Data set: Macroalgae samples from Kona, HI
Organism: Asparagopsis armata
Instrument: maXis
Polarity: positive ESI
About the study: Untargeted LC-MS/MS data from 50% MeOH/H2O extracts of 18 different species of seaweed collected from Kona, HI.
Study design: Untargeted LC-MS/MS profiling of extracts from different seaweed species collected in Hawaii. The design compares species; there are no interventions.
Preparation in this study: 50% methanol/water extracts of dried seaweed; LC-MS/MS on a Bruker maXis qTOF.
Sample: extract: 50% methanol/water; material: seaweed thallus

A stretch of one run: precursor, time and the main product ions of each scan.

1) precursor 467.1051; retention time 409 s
• '117.0692': 3.2
• '189.0887': 4.2
• '241.1190': 8.6
• '269.1127': 4.5
• '270.1202': 2.8
• '271.1303': 33.9
• '272.1320': 5.2
• '321.1840': 5.6
• '339.1923': 59.7
• '340.1966': 16.8
• '341.2098': 3.4
• '397.0280': 5.3
• '467.1056': 100.0

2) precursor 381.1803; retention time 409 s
• '109.0657': 4.5
• '111.0433': 4.6
• '123.0445': 4.4
• '133.0255': 4.7
• '276.1349': 7.5
• '277.2209': 4.0
• '305.2122': 8.6
• '323.2199': 4.6
• '345.2021': 68.0
• '346.2074': 10.9
• '381.1802': 100.0

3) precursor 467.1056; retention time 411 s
• '131.0839': 10.4
• '184.0700': 5.3
• '189.0842': 7.1
• '201.0881': 10.7
• '231.0998': 8.3
• '241.1198': 5.3
• '271.1318': 19.2
• '339.1926': 64.2
• '340.1960': 15.2
• '341.2022': 5.6
• '397.0251': 8.4
• '467.1033': 100.0

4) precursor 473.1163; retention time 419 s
• '161.0945': 5.0
• '165.0888': 3.4
• '180.1132': 3.6
• '189.0883': 36.9
• '190.0918': 4.2
• '207.1000': 6.1
• '217.1195': 6.6
• '247.1305': 4.4
• '275.1615': 39.2
• '276.1660': 7.5
• '289.1409': 16.3
• '289.1775': 4.1
• '290.1458': 5.0
• '303.1566': 100.0
• '304.1601': 17.2
• '305.2123': 3.5
• '318.2162': 32.7
• '319.2186': 5.2
• '323.2212': 4.0
• '345.2032': 15.9
• '346.2097': 9.2
• '473.1168': 17.8

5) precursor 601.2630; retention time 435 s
• '198.9673': 1.4
• '270.9857': 4.2
• '288.9964': 2.0
• '341.2111': 1.3
• '345.0239': 3.5
• '601.2631': 100.0

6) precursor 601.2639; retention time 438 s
• '184.0728': 3.0
• '200.9529': 2.9
• '270.9861': 5.4
• '341.2098': 4.3
• '345.0199': 6.3
• '599.3385': 3.0
• '601.2613': 100.0

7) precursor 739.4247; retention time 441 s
• '184.0720': 8.0
• '235.1300': 2.6
• '293.1391': 4.8
• '313.2705': 6.1
• '469.2769': 7.4
• '511.2113': 9.2
• '512.2136': 4.7
• '577.3596': 3.3
• '601.2661': 3.0
• '739.4236': 100.0

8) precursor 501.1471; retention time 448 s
• '90.9777': 5.2
• '137.0963': 5.3
• '158.9668': 7.0
• '189.0877': 34.9
• '189.1263': 8.3
• '203.1069': 6.9
• '205.1526': 6.2
• '207.0988': 5.7
• '208.1428': 6.4
• '275.1620': 7.4
• '303.1624': 5.3
• '303.1927': 32.8
• '317.1734': 17.8
• '317.2106': 8.0
• '331.1880': 100.0
• '332.1883': 19.2
• '346.2494': 11.2
• '347.2481': 5.3
• '351.2549': 15.1
• '373.2373': 22.0
• '374.2429': 15.2
• '501.1465': 27.7

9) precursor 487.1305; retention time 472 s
• '289.1793': 54.1
• '317.1729': 100.0
• '318.1714': 29.1
• '485.1181': 35.9
• '487.1282': 23.2

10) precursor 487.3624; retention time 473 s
• '189.0874': 4.7
• '289.1756': 5.3
• '317.1720': 11.7
• '332.2369': 5.7
• '371.1630': 3.3
• '485.1100': 36.1
• '487.3609': 100.0

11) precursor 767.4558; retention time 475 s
• '285.2411': 6.9
• '293.1384': 4.1
• '305.2097': 4.6
• '371.1588': 3.6
• '511.2128': 10.3
• '583.2542': 3.6
• '765.2715': 3.5
• '765.4695': 3.6
• '767.4585': 100.0

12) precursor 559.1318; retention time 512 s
• '184.8882': 3.4
• '225.0368': 2.7
• '559.1324': 100.0

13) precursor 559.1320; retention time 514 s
• '184.8876': 3.9
• '357.0692': 3.3
• '559.1321': 100.0

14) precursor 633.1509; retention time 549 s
• '223.0635': 1.3
• '224.0619': 1.1
• '225.0450': 1.1
• '285.0129': 1.1
• '299.0688': 1.3
• '300.0651': 1.3
• '301.0568': 1.2
• '347.0966': 1.1
• '355.0724': 1.3
• '356.0720': 1.9
• '357.0681': 2.3
• '361.0226': 1.3
• '631.4874': 1.5
• '633.1494': 100.0

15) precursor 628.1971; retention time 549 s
• '207.0328': 10.8
• '223.0635': 52.2
• '224.0674': 19.8
• '225.0471': 31.2
• '266.9996': 18.3
• '268.9831': 12.9
• '281.0479': 19.8
• '285.0101': 49.5
• '286.0098': 17.4
• '299.0620': 57.0
• '300.0595': 14.4
• '303.0235': 14.2
• '355.0706': 100.0
• '356.0735': 20.5
• '357.0693': 16.7
• '359.0315': 19.8
• '360.0262': 10.9
• '372.1047': 16.0
• '545.4125': 10.7
• '625.0425': 10.7

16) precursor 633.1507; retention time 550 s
• '184.8884': 5.8
• '242.8478': 2.6
• '633.1473': 100.0

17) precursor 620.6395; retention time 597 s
• '274.9325': 3.5
• '284.8163': 3.5
• '289.9410': 5.6
• '290.9259': 6.1
• '311.9492': 3.5
• '329.9541': 3.7
• '331.9523': 6.8
• '351.9594': 7.4
• '352.9483': 3.6
• '353.9516': 5.0
• '391.9761': 3.7
• '393.9695': 14.3
• '413.9776': 14.8
• '415.9731': 16.5
• '455.9857': 17.5
• '457.9830': 6.7
• '475.9915': 18.0
• '477.9896': 38.2
• '540.0063': 100.0
• '541.0096': 12.7
• '558.0161': 23.4
• '559.0197': 3.5

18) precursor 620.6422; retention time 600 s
• '125.9896': 4.6
• '269.9389': 5.1
• '284.8149': 10.6
• '289.9453': 6.3
• '292.9240': 4.1
• '309.9547': 5.2
• '331.9544': 14.3
• '351.9588': 9.7
• '352.9457': 4.3
• '393.9715': 22.9
• '395.9674': 4.1
• '413.9786': 13.6
• '415.9718': 12.9
• '455.9897': 23.5
• '457.9775': 6.3
• '475.9942': 18.9
• '477.9891': 44.3
• '478.9798': 4.7
• '540.0057': 100.0
• '541.0051': 9.0
• '558.0170': 32.2
• '559.0159': 5.0

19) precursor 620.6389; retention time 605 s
• '284.8146': 5.3
• '287.9514': 3.0
• '289.9427': 6.5
• '291.9383': 4.6
• '311.9428': 3.7
• '329.9568': 4.2
• '331.9550': 6.9
• '351.9621': 6.6
• '393.9713': 21.8
• '395.9667': 7.9
• '413.9818': 14.1
• '415.9731': 15.6
• '455.9914': 21.7
• '457.9851': 3.7
• '475.9943': 18.3
• '477.9893': 38.8
• '478.9940': 3.0
• '496.0034': 3.2
• '540.0065': 100.0
• '541.0079': 9.0
• '558.0148': 27.5
• '559.0175': 4.4

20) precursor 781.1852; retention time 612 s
• '107.9668': 2.5
• '158.9624': 2.0
• '184.8912': 2.1
• '206.8959': 1.7
• '284.8148': 3.7
• '299.0639': 2.3
• '301.0581': 2.2
• '342.7705': 3.7
• '343.7712': 1.6
• '352.8087': 2.3
• '355.0707': 2.3
• '357.0690': 2.4
• '359.0268': 2.3
• '400.7259': 1.7
• '778.5184': 1.8
• '781.1880': 100.0

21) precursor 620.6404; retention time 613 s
• '216.9227': 3.9
• '248.9785': 5.0
• '269.9367': 4.3
• '284.8144': 6.6
• '289.9445': 5.0
• '290.9227': 3.7
• '331.9549': 8.9
• '351.9561': 8.8
• '353.9568': 4.2
• '391.9726': 4.3
• '393.9721': 20.4
• '411.9803': 4.0
• '413.9743': 12.9
• '414.9743': 3.9
• '415.9724': 14.3
• '455.9895': 15.9
• '457.9840': 7.2
• '475.9912': 18.9
• '477.9895': 40.5
• '540.0054': 100.0
• '541.0103': 7.3
• '558.0173': 35.3

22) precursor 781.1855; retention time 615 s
• '80.9473': 2.6
• '107.9673': 2.1
• '140.9006': 1.5
• '206.8943': 2.1
• '218.9198': 1.6
• '223.0646': 2.6
• '284.8134': 3.1
• '285.8113': 2.0
• '342.7729': 4.7
• '343.7667': 1.9
• '355.0806': 2.3
• '357.0636': 2.3
• '781.1877': 100.0

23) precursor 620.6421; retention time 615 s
• '269.9365': 4.0
• '284.8133': 8.5
• '289.9430': 7.3
• '291.9391': 4.9
• '331.9538': 10.7
• '333.9484': 5.3
• '351.9593': 7.3
• '353.9560': 5.0
• '373.9669': 4.8
• '393.9701': 22.0
• '395.9707': 3.9
• '413.9761': 11.8
• '415.9714': 12.9
• '416.9517': 3.9
• '455.9890': 14.9
• '457.9848': 4.7
• '475.9908': 17.2
• '477.9895': 27.6
• '478.9793': 3.8
• '540.0066': 100.0
• '541.0122': 12.5
• '558.0176': 28.5

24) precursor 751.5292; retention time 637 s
• '80.9484': 3.1
• '82.9472': 2.6
• '90.9773': 3.9
• '107.9659': 2.0
• '158.9643': 4.2
• '175.0349': 2.0
• '188.9105': 2.0
• '216.9225': 8.7
• '226.9516': 7.5
• '284.8120': 4.4
• '302.8237': 2.0
• '347.0936': 2.3
• '469.2788': 6.9
• '495.2908': 2.5
• '497.3145': 2.0
• '523.3235': 13.5
• '524.3233': 2.0
• '590.4763': 2.4
• '751.5336': 100.0

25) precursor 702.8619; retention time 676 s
• '90.9773': 7.7
• '158.9643': 30.6
• '200.9514': 6.8
• '216.9235': 2.7
• '226.9510': 100.0
• '227.9543': 5.6
• '228.9590': 2.4
• '294.9394': 5.8
• '362.9249': 13.4
• '430.9128': 6.4

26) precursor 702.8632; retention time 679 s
• '90.9768': 9.2
• '132.9876': 2.1
• '158.9640': 30.5
• '176.0648': 2.1
• '216.9222': 2.9
• '226.9512': 100.0
• '227.9552': 3.3
• '294.9369': 8.6
• '362.9265': 11.0
• '430.9149': 3.9

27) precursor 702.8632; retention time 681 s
• '90.9762': 8.1
• '158.9636': 29.2
• '162.0522': 2.3
• '200.9515': 3.6
• '216.9221': 3.6
• '226.9514': 100.0
• '227.9526': 6.3
• '294.9372': 3.3
• '362.9272': 16.3
• '363.9285': 1.7
• '430.9135': 8.0

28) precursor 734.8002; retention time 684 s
• '90.9762': 5.3
• '158.9636': 27.5
• '200.9519': 2.7
• '226.9513': 100.0
• '227.9588': 2.1
• '228.9547': 2.2
• '294.9365': 5.7
• '362.9266': 11.6
• '364.9276': 2.0
• '430.9141': 4.0
• '673.5065': 2.2
• '691.5119': 3.9

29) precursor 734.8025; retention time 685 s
• '90.9778': 6.8
• '158.9635': 29.2
• '175.0350': 1.9
• '200.9542': 1.9
• '216.9240': 3.1
• '226.9510': 100.0
• '227.9556': 4.3
• '294.9371': 5.5
• '362.9268': 15.5
• '430.9202': 4.3
• '691.5156': 3.2

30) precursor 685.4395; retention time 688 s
• '90.9770': 3.6
• '132.9891': 1.7
• '158.9634': 8.8
• '159.9684': 1.7
• '216.9221': 6.9
• '218.9174': 1.7
• '226.9510': 18.3
• '685.4354': 100.0

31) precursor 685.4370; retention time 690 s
• '90.9772': 0.9
• '158.9645': 2.1
• '175.0359': 1.0
• '216.9234': 1.9
• '218.9247': 0.6
• '226.9508': 3.0
• '685.4368': 100.0

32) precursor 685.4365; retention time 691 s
• '90.9759': 0.9
• '158.9651': 2.7
• '216.9234': 1.2
• '226.9517': 3.0
• '243.9428': 0.7
• '685.4356': 100.0

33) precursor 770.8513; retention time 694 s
• '90.9776': 7.0
• '158.9639': 16.4
• '200.9519': 4.4
• '226.9509': 100.0
• '227.9542': 3.5
• '228.9562': 2.5
• '229.0080': 1.1
• '294.9391': 6.3
• '298.0206': 1.2
• '362.9258': 24.4
• '363.9299': 1.4
• '430.9136': 12.7

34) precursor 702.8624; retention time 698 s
• '90.9771': 4.3
• '158.9640': 20.9
• '159.9654': 1.4
• '226.9513': 100.0
• '227.9549': 4.3
• '228.9506': 1.0
• '294.9387': 7.5
• '296.9983': 1.0
• '362.9269': 14.3
• '363.9303': 1.3
• '430.9113': 4.4

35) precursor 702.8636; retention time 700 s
• '90.9772': 4.7
• '158.9639': 25.7
• '200.9493': 1.3
• '216.9210': 1.3
• '226.9514': 100.0
• '227.9561': 5.2
• '228.9566': 1.3
• '294.9384': 4.3
• '296.9907': 1.1
• '362.9267': 15.8
• '430.9179': 4.4

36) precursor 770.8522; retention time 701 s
• '90.9774': 5.0
• '158.9640': 20.9
• '162.0505': 1.0
• '200.9529': 1.9
• '226.9512': 100.0
• '227.9541': 4.0
• '228.9566': 2.3
• '294.9381': 7.6
• '298.0200': 2.2
• '336.9218': 1.8
• '362.9263': 20.4
• '430.9138': 12.8
• '431.9273': 1.2
• '498.8952': 1.2
• '566.8858': 1.3

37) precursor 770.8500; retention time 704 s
• '90.9767': 6.5
• '158.9644': 13.8
• '159.9692': 1.3
• '200.9506': 1.1
• '226.9514': 100.0
• '227.9550': 4.5
• '228.9530': 1.1
• '294.9403': 4.2
• '362.9257': 17.0
• '363.9275': 2.0
• '430.9138': 11.2
• '431.9126': 1.0
• '498.9049': 1.3
• '566.8877': 1.4

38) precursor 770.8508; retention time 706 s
• '90.9777': 5.3
• '158.9638': 14.9
• '159.9673': 1.2
• '200.9524': 2.7
• '226.9516': 100.0
• '227.9571': 4.4
• '228.9538': 1.3
• '294.9396': 6.5
• '298.0269': 1.4
• '336.9304': 1.1
• '362.9274': 23.6
• '363.9327': 1.0
• '430.9156': 14.8
• '431.9158': 1.4
• '498.8983': 2.1
• '566.8964': 1.3
• '767.7255': 1.1

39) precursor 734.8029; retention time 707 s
• '90.9766': 7.8
• '158.9639': 31.8
• '200.9527': 1.8
• '226.9510': 100.0
• '227.9568': 5.0
• '228.9549': 2.9
• '270.9794': 1.7
• '294.9389': 3.8
• '324.8975': 1.3
• '362.9261': 12.0
• '363.9287': 1.6
• '430.9135': 8.7
• '673.4968': 1.4
• '691.5112': 2.7

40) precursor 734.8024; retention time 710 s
• '90.9776': 7.3
• '158.9636': 27.3
• '216.9205': 1.8
• '218.9216': 1.2
• '226.9509': 100.0
• '227.9546': 3.0
• '294.9398': 4.4
• '362.9253': 13.8
• '430.9109': 6.2
• '431.9190': 1.2
• '673.4936': 2.3
• '691.5109': 2.6

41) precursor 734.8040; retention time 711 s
• '90.9767': 6.5
• '158.9634': 28.7
• '159.9649': 1.8
• '200.9514': 3.3
• '216.9216': 1.7
• '218.9207': 2.0
• '226.9513': 100.0
• '227.9547': 4.6
• '294.9362': 3.3
• '296.9983': 1.4
• '362.9264': 12.5
• '430.9178': 5.5
• '673.4984': 3.3
• '691.5151': 3.8

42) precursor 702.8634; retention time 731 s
• '90.9768': 5.0
• '158.9640': 24.7
• '200.9549': 1.1
• '226.9514': 100.0
• '227.9549': 4.1
• '294.9391': 5.4
• '362.9261': 14.2
• '363.9286': 1.6
• '430.9125': 6.1
• '498.9066': 1.2

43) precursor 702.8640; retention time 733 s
• '90.9767': 8.3
• '158.9641': 21.6
• '226.9515': 100.0
• '227.9557': 4.4
• '228.9567': 1.3
• '294.9409': 4.6
• '362.9271': 18.6
• '363.9302': 1.4
• '430.9132': 6.3
• '498.8996': 1.1

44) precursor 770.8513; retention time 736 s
• '90.9776': 5.2
• '158.9643': 23.3
• '226.9509': 100.0
• '227.9558': 3.5
• '228.9553': 2.5
• '294.9415': 4.0
• '362.9262': 18.3
• '363.9293': 2.5
• '430.9131': 15.1
• '431.9175': 1.2
• '498.9020': 1.9

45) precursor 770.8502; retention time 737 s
• '90.9767': 4.3
• '158.9637': 20.9
• '226.9511': 100.0
• '227.9542': 4.1
• '228.9543': 1.3
• '294.9381': 5.6
• '298.0247': 1.3
• '362.9265': 22.9
• '363.9315': 1.3
• '430.9137': 14.6
• '702.6030': 2.0
• '703.6012': 1.3

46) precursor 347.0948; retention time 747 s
• '185.0406': 6.8
• '277.0909': 5.4
• '347.0950': 100.0

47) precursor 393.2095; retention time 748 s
• '90.9771': 13.5
• '158.9601': 6.6
• '226.9498': 6.1
• '393.2098': 100.0

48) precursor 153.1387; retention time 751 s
• '96.0804': 11.2
• '153.1386': 100.0

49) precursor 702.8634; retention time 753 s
• '90.9769': 5.6
• '158.9637': 24.3
• '226.9514': 100.0
• '227.9547': 3.7
• '294.9393': 6.1
• '362.9261': 15.7
• '363.9298': 1.3
• '430.9144': 6.7
